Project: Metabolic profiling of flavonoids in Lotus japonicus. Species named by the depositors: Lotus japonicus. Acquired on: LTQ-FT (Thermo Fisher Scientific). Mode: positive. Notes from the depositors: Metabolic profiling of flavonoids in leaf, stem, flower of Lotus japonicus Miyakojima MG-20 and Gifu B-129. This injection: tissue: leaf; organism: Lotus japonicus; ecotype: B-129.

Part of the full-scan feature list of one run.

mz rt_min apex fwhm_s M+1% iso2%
1126.6472 32.49 3.5e4 5 - -
266.2323 32.50 3.1e4 4 - -
886.2967 32.50 1.9e4 10 62 -
540.6116 32.50 2.1e4 5 - -
570.3248 32.52 2.3e4 19 - -
540.9492 32.54 4.5e4 3 - -
376.0379 32.54 6.0e4 11 - -
378.0348 32.54 5.6e4 3 - -
266.2323 32.54 3.4e4 3 21 -
843.2547 32.54 1.9e4 8 39 -
1101.6550 32.56 1.9e4 6 - -
642.2389 32.57 2.6e4 10 - -
609.2684 32.59 1.8e4 17 - -
810.3766 32.61 4.2e4 5 - -
550.8482 32.62 1.8e4 19 44 -
378.0349 32.64 6.1e4 11 - -
249.2059 32.65 3.7e4 6 - -
271.1878 32.65 2.2e4 7 - -
376.0379 32.67 6.1e4 10 - -
250.2106 32.69 2.4e4 3 - -
266.2324 32.70 3.8e4 5 - -
922.2608 32.70 2.9e4 8 34 -
798.6753 32.70 2.1e4 8 - -
249.2059 32.72 3.7e4 12 - -
858.2736 32.72 1.6e4 13 48 -
798.9256 32.73 3.0e4 7 - -
799.1772 32.73 1.9e4 10 - -
610.2707 32.74 9.3e4 3 - -
379.0385 32.74 5.1e4 3 - -
611.2888 32.74 2.3e4 4 - -
551.8555 32.74 1.6e4 7 - -
857.2705 32.75 4.9e4 12 - -
376.0378 32.78 5.9e4 4 - -
266.2324 32.78 3.1e4 6 - -
540.6112 32.80 2.3e4 5 - -
271.1877 32.81 2.6e4 6 - -
378.0349 32.82 6.1e4 8 - -
376.0379 32.84 6.2e4 8 - -
609.2683 32.84 2.0e4 10 - -
550.8485 32.86 1.8e4 56 - -
593.1863 32.87 1.8e4 8 - -
610.2128 32.89 4.7e4 10 28 -
377.0434 32.91 5.0e4 3 - -
379.0370 32.91 4.3e4 3 - -
249.2058 32.92 4.2e4 4 - -
249.2059 32.97 4.0e4 7 - -
562.3334 32.97 1.7e4 182 - -
271.1878 32.98 2.4e4 10 - -
668.2760 33.01 2.6e4 7 39 -
266.2324 33.03 3.7e4 16 - -
618.1508 33.03 2.8e4 11 - -
551.3374 33.04 2.5e4 6 - -
614.1390 33.04 2.4e4 7 71 -
1203.4385 33.04 2.1e4 8 - -
1227.2800 33.04 1.7e4 8 48 -
378.0350 33.06 5.9e4 11 - -
633.1215 33.06 4.2e4 9 - -
596.1572 33.06 2.8e4 10 - -
1211.3054 33.08 1.0e5 8 58 26
297.5831 33.08 6.9e4 9 28 -
297.5809 33.08 3.2e4 9 60 -
1139.6082 33.08 4.8e4 6 - -
445.1340 33.09 3.6e4 8 24 -
271.1879 33.09 2.6e4 8 - -
462.1605 33.09 2.3e4 9 - -
380.0320 33.09 2.1e4 9 - -
752.1185 33.09 1.8e4 9 - -
249.2059 33.11 3.6e4 4 - -
904.8220 33.11 2.0e4 14 - -
878.2136 33.11 1.6e4 5 - -
376.0379 33.17 6.7e4 25 - -
754.0189 33.17 1.8e4 8 - -
249.2058 33.19 3.7e4 6 - -
878.6148 33.19 1.8e4 4 - -
640.2230 33.20 2.4e4 10 26 -
642.2391 33.20 2.0e4 10 - -
551.3431 33.26 2.8e4 3 - -
870.4288 33.26 2.0e4 3 - -
266.2324 33.26 3.6e4 20 - -
852.0051 33.26 1.9e4 23 - -
287.1625 33.27 2.0e4 4 - -
751.8655 33.29 2.7e4 3 - -
786.2811 33.34 5.0e4 8 34 -
878.4137 33.34 2.3e4 8 - -
271.1877 33.36 2.4e4 6 - -
380.0316 33.37 5.9e4 3 - -
852.2059 33.37 2.2e4 12 - -
851.8050 33.37 1.8e4 7 - -
376.0379 33.39 5.7e4 6 - -
249.2059 33.40 3.9e4 21 - -
378.0350 33.44 5.9e4 16 - -
271.1877 33.45 1.9e4 4 - -
562.8432 33.46 1.7e4 48 - -
380.0320 33.50 2.1e4 12 - -
1101.6547 33.50 1.9e4 7 - -
732.1790 33.50 1.6e4 6 - -
688.4997 33.56 1.8e4 18 - -
266.2324 33.59 3.2e4 8 24 -
810.3961 33.60 6.9e4 5 - -
825.5969 33.61 7.2e4 22 - -
